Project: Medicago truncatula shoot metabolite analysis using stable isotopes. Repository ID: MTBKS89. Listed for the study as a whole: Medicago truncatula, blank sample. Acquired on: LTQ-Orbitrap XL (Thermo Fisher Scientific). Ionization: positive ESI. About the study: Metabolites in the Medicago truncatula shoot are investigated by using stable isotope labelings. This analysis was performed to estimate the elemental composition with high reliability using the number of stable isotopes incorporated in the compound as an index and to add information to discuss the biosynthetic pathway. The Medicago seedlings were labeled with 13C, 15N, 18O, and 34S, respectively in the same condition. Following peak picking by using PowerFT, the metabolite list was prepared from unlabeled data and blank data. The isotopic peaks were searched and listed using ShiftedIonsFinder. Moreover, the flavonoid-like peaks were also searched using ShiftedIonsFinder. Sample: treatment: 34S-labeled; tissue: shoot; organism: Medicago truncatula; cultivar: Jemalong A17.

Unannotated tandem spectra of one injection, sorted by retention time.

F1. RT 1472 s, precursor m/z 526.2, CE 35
mz[494.3]=999
mz[495.3]=210

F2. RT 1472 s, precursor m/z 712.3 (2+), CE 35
mz[453.2]=999
mz[881.5]=528
mz[1013.4]=365
mz[462.3]=223
mz[387.2]=112
mz[835.4]=99
mz[312.2]=83
mz[1291.3]=64
mz[977.4]=47
mz[689.3]=47
mz[423.0]=42
mz[863.3]=42
mz[363.2]=38
mz[833.1]=38

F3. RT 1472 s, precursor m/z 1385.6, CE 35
mz[1248.3]=999

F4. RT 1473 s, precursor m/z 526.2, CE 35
mz[494.2]=999
mz[495.2]=263

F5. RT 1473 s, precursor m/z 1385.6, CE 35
mz[1053.5]=999

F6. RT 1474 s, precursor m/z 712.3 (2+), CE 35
mz[453.2]=999
mz[881.4]=469
mz[1013.3]=341
mz[462.2]=187
mz[387.2]=148
mz[835.4]=71
mz[312.2]=66
mz[1291.4]=44
mz[363.2]=43
mz[977.4]=37
mz[646.2]=35
mz[423.1]=31

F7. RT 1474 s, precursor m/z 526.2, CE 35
mz[494.2]=999
mz[495.2]=417

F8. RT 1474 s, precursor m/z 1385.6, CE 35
mz[1326.3]=999
mz[1368.6]=596
mz[599.6]=342
mz[1136.4]=300

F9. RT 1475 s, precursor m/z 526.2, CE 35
mz[494.2]=999
mz[495.2]=257

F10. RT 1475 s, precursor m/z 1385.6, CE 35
mz[999.4]=999
mz[1223.8]=592

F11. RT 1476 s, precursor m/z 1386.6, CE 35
mz[1365.2]=999
mz[1014.1]=140
mz[975.0]=131

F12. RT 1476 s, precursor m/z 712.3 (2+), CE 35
mz[453.3]=999
mz[881.5]=424
mz[1013.4]=299
mz[462.2]=198
mz[387.2]=117
mz[835.4]=77
mz[312.1]=74
mz[1291.3]=46
mz[550.2]=37
mz[977.4]=33
mz[363.2]=33

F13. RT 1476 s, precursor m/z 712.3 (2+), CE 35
mz[453.2]=999
mz[881.4]=395
mz[1013.4]=309
mz[453.8]=189
mz[462.2]=169
mz[387.2]=155
mz[882.4]=98
mz[1014.5]=86
mz[312.3]=86
mz[835.4]=68
mz[550.4]=50
mz[1291.3]=48
mz[462.9]=35
mz[363.3]=35
mz[555.4]=32
mz[833.2]=32
mz[977.4]=31
mz[689.2]=30

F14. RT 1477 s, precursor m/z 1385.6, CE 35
mz[796.9]=999
mz[1352.0]=801
mz[1029.5]=643
mz[1252.4]=633
mz[651.0]=554
mz[1117.1]=550
mz[573.1]=490
mz[1368.5]=462
mz[455.3]=459
mz[1278.4]=457
mz[489.3]=456
mz[1361.7]=407
mz[665.2]=399
mz[1153.6]=391
mz[1272.0]=384
mz[1226.9]=347
mz[681.2]=346
mz[1121.4]=326
mz[1330.2]=322
mz[734.4]=314
mz[1253.2]=301
mz[1353.4]=299

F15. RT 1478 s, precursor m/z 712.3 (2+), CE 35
mz[453.2]=999
mz[881.4]=473
mz[1013.4]=276
mz[462.2]=196
mz[387.3]=126
mz[312.3]=75
mz[835.4]=67
mz[555.3]=54
mz[1291.3]=43
mz[550.3]=42
mz[977.5]=41
mz[363.2]=36
mz[646.1]=35
mz[423.0]=32
mz[833.2]=32
mz[967.4]=30

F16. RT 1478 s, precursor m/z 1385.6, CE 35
mz[976.6]=999
mz[1053.5]=347
mz[1358.2]=326
mz[1026.6]=295
mz[1276.5]=272
mz[1326.0]=235
mz[1114.7]=169
mz[860.0]=101
mz[1162.4]=94

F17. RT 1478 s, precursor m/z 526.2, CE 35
mz[494.2]=999

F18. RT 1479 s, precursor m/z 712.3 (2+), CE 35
mz[453.3]=999
mz[881.4]=360
mz[1013.4]=242
mz[462.3]=158
mz[387.3]=157
mz[882.5]=125
mz[555.2]=102
mz[835.5]=63
mz[1014.5]=62
mz[312.1]=61
mz[550.5]=55
mz[1291.3]=53
mz[646.3]=43
mz[694.3]=35
mz[423.0]=31

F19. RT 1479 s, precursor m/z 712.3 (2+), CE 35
mz[453.2]=999
mz[881.4]=385
mz[555.2]=317
mz[1013.4]=284
mz[453.9]=272
mz[462.4]=219
mz[387.3]=156
mz[882.4]=145
mz[1014.5]=108
mz[693.1]=78
mz[835.4]=67
mz[312.2]=66
mz[694.2]=58
mz[833.2]=45
mz[363.1]=38
mz[863.4]=36
mz[681.3]=33
mz[551.0]=33
mz[646.4]=33
mz[423.1]=32
mz[977.4]=32
mz[679.4]=31

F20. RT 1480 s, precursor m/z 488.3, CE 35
mz[340.1]=999
mz[400.2]=759
mz[295.1]=403
mz[177.0]=341
mz[191.0]=327
mz[259.0]=299
mz[321.8]=296
mz[470.4]=296
mz[208.0]=280
mz[176.4]=206
mz[293.8]=202
mz[310.9]=181
mz[156.0]=178
mz[415.0]=173
mz[249.1]=116
mz[339.5]=108
mz[283.1]=105
mz[471.1]=101
mz[357.0]=100
mz[469.5]=99
mz[313.1]=94
mz[241.0]=92

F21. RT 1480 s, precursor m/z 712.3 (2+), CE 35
mz[453.2]=999
mz[881.4]=402
mz[555.2]=400
mz[1013.4]=215
mz[462.2]=140
mz[387.3]=120
mz[882.5]=116
mz[550.5]=72
mz[1014.4]=67
mz[312.2]=62
mz[835.4]=56
mz[1291.4]=46
mz[462.9]=43
mz[694.3]=42
mz[646.5]=38
mz[977.5]=36

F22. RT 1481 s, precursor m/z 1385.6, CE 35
mz[1161.7]=999
mz[782.8]=705
mz[828.8]=274
mz[1354.7]=205
mz[1221.6]=180
mz[1350.0]=170
mz[1368.5]=132

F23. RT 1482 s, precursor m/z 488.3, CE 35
mz[340.0]=999
mz[400.1]=682
mz[295.0]=548
mz[177.1]=394
mz[470.5]=364
mz[191.1]=271
mz[259.0]=266
mz[445.4]=242
mz[311.0]=239
mz[321.8]=216
mz[293.8]=210
mz[471.3]=206
mz[415.0]=191
mz[312.9]=164
mz[443.3]=159
mz[208.1]=154
mz[283.0]=135
mz[156.1]=135
mz[469.3]=127
mz[240.8]=125
mz[357.0]=118
mz[338.8]=113

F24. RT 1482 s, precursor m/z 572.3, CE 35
mz[554.8]=999
mz[499.0]=709
mz[408.9]=365
mz[554.2]=364
mz[563.3]=236
mz[506.3]=199
mz[540.2]=137
mz[541.3]=136
mz[497.5]=110
mz[352.7]=96
mz[553.2]=77
mz[482.4]=55
mz[527.3]=54
mz[440.1]=51
mz[528.5]=50
mz[481.2]=48
mz[337.2]=48
mz[335.1]=47
mz[490.3]=45
mz[468.3]=42
mz[504.2]=34
mz[522.1]=34

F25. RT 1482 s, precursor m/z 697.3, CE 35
mz[540.3]=999
mz[679.2]=267
mz[665.3]=232
mz[599.7]=169
mz[661.1]=74
mz[664.2]=72
mz[647.1]=71
mz[631.5]=57
mz[678.5]=44
mz[599.0]=37
mz[618.5]=32
mz[653.1]=31

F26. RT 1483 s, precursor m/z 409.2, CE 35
mz[352.9]=999
mz[391.2]=652
mz[377.1]=326
mz[334.9]=284
mz[237.9]=251
mz[363.0]=71
mz[231.1]=68
mz[261.3]=68
mz[392.1]=56
mz[303.2]=52
mz[249.2]=49
mz[247.1]=49
mz[365.3]=49
mz[328.3]=42
mz[317.0]=40
mz[351.3]=37
mz[203.3]=35
mz[268.5]=32
mz[321.3]=30

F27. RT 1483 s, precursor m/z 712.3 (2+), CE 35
mz[555.3]=999
mz[453.2]=479
mz[881.4]=272
mz[1013.5]=184
mz[462.2]=136
mz[693.1]=118
mz[694.2]=97
mz[387.3]=89
mz[661.3]=81
mz[554.6]=61
mz[662.2]=47
mz[835.5]=47
mz[312.1]=44
mz[679.2]=37
mz[1291.4]=31

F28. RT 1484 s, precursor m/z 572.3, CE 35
mz[554.8]=999
mz[498.8]=724
mz[554.2]=230
mz[409.1]=213
mz[481.0]=112
mz[408.5]=109
mz[353.1]=76

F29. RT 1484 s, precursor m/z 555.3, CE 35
mz[523.2]=999
mz[537.3]=337
mz[511.3]=129
mz[505.3]=121
mz[370.2]=117
mz[348.2]=116
mz[491.3]=111
mz[479.4]=101
mz[498.9]=93
mz[393.3]=65
mz[316.2]=65
mz[481.1]=61
mz[353.0]=59
mz[495.5]=48
mz[276.3]=48
mz[408.7]=45
mz[519.1]=41
mz[318.2]=41
mz[423.4]=40
mz[416.3]=38
mz[398.3]=37
mz[467.3]=34

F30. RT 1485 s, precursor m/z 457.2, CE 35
mz[209.2]=999
mz[165.2]=92
mz[151.1]=44
mz[191.3]=42
mz[149.1]=35

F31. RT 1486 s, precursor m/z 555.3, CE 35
mz[498.9]=999
mz[353.0]=382
mz[481.0]=299
mz[408.9]=259
mz[335.3]=131
mz[523.2]=115
mz[394.9]=89
mz[537.1]=64
mz[524.2]=53
mz[463.0]=51
mz[348.2]=33

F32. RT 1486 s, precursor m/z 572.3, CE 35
mz[554.7]=999
mz[498.8]=597
mz[408.9]=238
mz[352.9]=93
mz[481.1]=79

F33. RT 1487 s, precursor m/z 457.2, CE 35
mz[209.2]=999
mz[165.2]=105
mz[191.2]=46
mz[151.2]=41
mz[149.1]=41
mz[439.1]=37
mz[421.1]=31

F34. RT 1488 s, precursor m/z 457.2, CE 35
mz[209.2]=999
mz[165.2]=97
mz[439.0]=76
mz[191.2]=68
mz[421.0]=45
mz[151.2]=42
mz[149.1]=38
mz[210.3]=31

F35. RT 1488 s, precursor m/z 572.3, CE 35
mz[554.8]=999
mz[498.9]=567
mz[408.9]=214
mz[480.8]=140
mz[498.2]=76
mz[353.0]=68
mz[553.8]=63
mz[537.0]=43
mz[540.2]=42
mz[335.0]=36

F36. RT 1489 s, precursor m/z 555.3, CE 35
mz[523.3]=999
mz[537.3]=371
mz[511.3]=259
mz[348.1]=200
mz[505.3]=158
mz[491.2]=117
mz[499.1]=98
mz[370.1]=97
mz[522.6]=97
mz[353.1]=96
mz[481.1]=94
mz[495.4]=88
mz[393.4]=84
mz[519.3]=82
mz[508.6]=72
mz[335.2]=69
mz[415.0]=63
mz[423.2]=59
mz[536.3]=52
mz[493.8]=51
mz[276.3]=51
mz[479.4]=43

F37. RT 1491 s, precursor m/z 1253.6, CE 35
mz[1241.0]=999
mz[699.3]=577
mz[1109.2]=436
mz[645.2]=287
mz[1235.4]=256
mz[666.2]=250
mz[618.3]=249
mz[1014.6]=228
mz[915.3]=214
mz[575.0]=192
mz[1011.5]=158
mz[954.5]=106

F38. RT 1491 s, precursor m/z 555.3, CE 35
mz[523.2]=999
mz[537.1]=579
mz[393.3]=405
mz[511.3]=398
mz[479.2]=202
mz[348.1]=176
mz[498.8]=160
mz[335.1]=148
mz[495.1]=122
mz[353.0]=119
mz[423.3]=109
mz[370.4]=107
mz[490.9]=105
mz[501.4]=104
mz[377.3]=87
mz[480.9]=86
mz[395.4]=83
mz[519.2]=75
mz[505.2]=74
mz[537.9]=72
mz[415.2]=70
mz[307.3]=68

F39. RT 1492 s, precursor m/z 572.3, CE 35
mz[555.0]=999
mz[554.3]=972
mz[498.8]=719
mz[408.9]=293
mz[540.1]=199
mz[353.0]=135
mz[549.4]=122
mz[481.1]=116
mz[337.1]=99
mz[536.0]=91
mz[319.1]=90
mz[486.2]=88
mz[557.4]=76
mz[552.8]=75
mz[415.2]=71
mz[528.3]=60
mz[448.4]=55
mz[335.0]=54
mz[491.6]=51
mz[440.8]=49
mz[480.4]=47
mz[301.3]=46

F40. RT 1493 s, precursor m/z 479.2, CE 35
mz[435.3]=999
mz[289.2]=100
mz[393.4]=95

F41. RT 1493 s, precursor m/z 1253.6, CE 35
mz[1036.3]=999
mz[1053.7]=849
mz[1209.3]=455
mz[1033.4]=427
mz[1221.0]=370
mz[577.2]=318
mz[457.1]=280
mz[749.3]=265
mz[1091.3]=237
mz[1045.6]=223
mz[1063.6]=203
mz[1217.2]=179
mz[1107.3]=144
mz[1192.4]=113
mz[1121.7]=68

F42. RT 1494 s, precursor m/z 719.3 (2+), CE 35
mz[895.3]=999
mz[460.1]=513
mz[1027.3]=466
mz[550.3]=441
mz[1305.3]=261
mz[653.2]=224
mz[849.2]=184
mz[696.2]=165
mz[919.1]=141
mz[381.2]=137
mz[638.3]=130
mz[394.1]=121
mz[640.2]=109
mz[701.1]=104
mz[541.3]=98
mz[509.0]=97
mz[991.3]=93
mz[527.3]=89
mz[519.3]=86
mz[787.2]=85
mz[469.2]=81
mz[528.4]=77

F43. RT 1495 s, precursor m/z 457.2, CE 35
mz[439.1]=999
mz[209.2]=351
mz[421.3]=150
mz[440.1]=130
mz[210.2]=101
mz[413.2]=68
mz[191.1]=67
mz[411.4]=57
mz[420.6]=53
mz[395.4]=49
mz[393.4]=47
mz[438.4]=36
mz[151.2]=34
mz[192.1]=33

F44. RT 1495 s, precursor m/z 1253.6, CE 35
mz[1221.8]=999
mz[1059.6]=804
mz[1208.8]=776
mz[971.5]=762
mz[1153.4]=490
mz[1111.5]=453
mz[1235.6]=442
mz[1217.5]=432
mz[1167.6]=345

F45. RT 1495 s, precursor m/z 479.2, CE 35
mz[435.3]=999
mz[289.2]=92
mz[393.4]=92
mz[417.4]=33

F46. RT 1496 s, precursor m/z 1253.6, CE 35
mz[927.8]=999
mz[1222.3]=786
mz[1045.2]=774
mz[485.9]=713
mz[1217.5]=696
mz[1008.8]=629
mz[1152.4]=563
mz[944.4]=519
mz[1092.4]=445
mz[924.1]=412
mz[820.1]=393
mz[1204.3]=376
mz[425.3]=338
mz[1169.0]=253
mz[1064.1]=233
mz[678.3]=149
mz[1006.5]=148
mz[1075.8]=101

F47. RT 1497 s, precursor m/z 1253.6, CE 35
mz[1238.1]=999
mz[819.4]=572
mz[843.1]=517
mz[1235.7]=462
mz[1192.8]=392
mz[1097.3]=387
mz[923.1]=233
mz[1070.1]=179
mz[571.2]=170
mz[1242.8]=92

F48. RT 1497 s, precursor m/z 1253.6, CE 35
mz[992.4]=999
mz[685.1]=631
mz[1054.4]=618
mz[801.2]=405
mz[956.3]=309
mz[384.4]=260
mz[828.1]=211
mz[896.4]=174
mz[1019.5]=152
mz[1236.4]=146

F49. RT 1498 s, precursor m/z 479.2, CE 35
mz[435.3]=999
mz[393.4]=93
mz[289.2]=83
mz[417.4]=30

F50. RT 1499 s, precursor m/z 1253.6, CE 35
mz[1171.5]=999
mz[1091.5]=599
mz[1121.5]=594
mz[992.1]=530
mz[865.6]=433
mz[1013.7]=421
mz[1002.3]=282
mz[581.3]=269
mz[957.4]=248
mz[735.5]=245
mz[541.1]=112

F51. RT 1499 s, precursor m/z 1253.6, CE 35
mz[986.3]=999
mz[1090.5]=729
mz[1222.1]=728
mz[904.8]=485
mz[1190.3]=473
mz[1077.3]=429
mz[1098.5]=400
mz[762.4]=387
mz[1235.8]=340
mz[579.4]=160
mz[471.5]=147
mz[896.3]=110
mz[872.0]=101

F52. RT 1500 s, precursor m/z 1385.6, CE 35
mz[1018.8]=999
mz[737.0]=821

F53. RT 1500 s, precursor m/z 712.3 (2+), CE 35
mz[453.2]=999
mz[881.5]=411
mz[462.2]=354
mz[1013.4]=200
mz[387.2]=176
mz[689.2]=173
mz[312.2]=159
mz[550.3]=158
mz[835.4]=117
mz[519.3]=116
mz[977.3]=76
mz[422.9]=74
mz[532.4]=67
mz[541.4]=61
mz[528.4]=59
mz[833.1]=57
mz[646.4]=54
mz[681.1]=54
mz[444.3]=53
mz[1053.3]=52
mz[694.1]=49
mz[640.3]=47

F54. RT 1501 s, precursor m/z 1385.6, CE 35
mz[543.3]=999
mz[553.3]=596
mz[384.5]=491

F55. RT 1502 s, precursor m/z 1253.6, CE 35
mz[434.3]=999
mz[1088.2]=611
mz[1193.5]=459
mz[1051.4]=366
mz[681.5]=339
mz[1158.2]=282
mz[947.8]=266
mz[1107.9]=259
mz[1138.8]=236
mz[1209.5]=150
mz[578.2]=144

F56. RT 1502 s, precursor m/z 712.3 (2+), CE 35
mz[453.2]=999
mz[881.5]=350
mz[462.2]=330
mz[387.3]=163
mz[1013.3]=141
mz[689.3]=137
mz[550.3]=130
mz[312.1]=119
mz[835.4]=100
mz[977.5]=91
mz[519.3]=89
mz[423.0]=62
mz[528.4]=59
mz[541.3]=54
mz[681.2]=47
mz[694.3]=47
mz[1053.4]=44
mz[658.2]=44
mz[444.3]=44
mz[532.4]=39
mz[833.0]=39
mz[501.3]=38

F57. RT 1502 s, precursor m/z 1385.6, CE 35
mz[1322.2]=999
mz[1254.2]=169
mz[1210.5]=127

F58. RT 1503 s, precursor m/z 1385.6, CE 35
mz[1253.0]=999
mz[812.6]=688
mz[1322.2]=609
mz[974.9]=554
mz[734.5]=426
mz[519.2]=412
mz[1120.8]=407
mz[1060.4]=406
mz[928.7]=389
mz[1362.6]=386
mz[1118.7]=385
mz[959.0]=380
mz[602.8]=376
mz[1207.6]=362
mz[899.4]=354
mz[1251.2]=351
mz[665.1]=331
mz[1335.6]=322
mz[832.9]=259
mz[952.4]=256
mz[605.0]=254
mz[825.5]=250

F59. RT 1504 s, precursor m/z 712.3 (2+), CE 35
mz[453.2]=999
mz[462.2]=331
mz[881.5]=270
mz[387.3]=188
mz[312.2]=159
mz[550.2]=158
mz[519.2]=120
mz[1013.3]=110
mz[689.2]=110
mz[977.4]=89
mz[835.3]=81
mz[528.3]=80
mz[541.2]=64
mz[694.2]=61
mz[532.4]=47
mz[501.3]=45
mz[690.3]=44
mz[833.2]=39
mz[681.2]=38
mz[1291.4]=37
mz[1053.4]=37
mz[863.5]=33

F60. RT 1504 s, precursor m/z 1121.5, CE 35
mz[990.0]=999
mz[890.1]=186
mz[1105.6]=169
mz[878.0]=127
mz[655.0]=111
mz[796.6]=107
mz[758.3]=97
mz[815.0]=95
mz[879.4]=61
mz[778.1]=58
mz[819.8]=51
mz[748.1]=49
mz[345.2]=45
mz[666.2]=41
mz[790.1]=41
mz[1089.2]=40
mz[1076.9]=40
mz[1099.4]=38
mz[909.5]=38
mz[534.0]=36
mz[473.0]=36
mz[766.1]=34
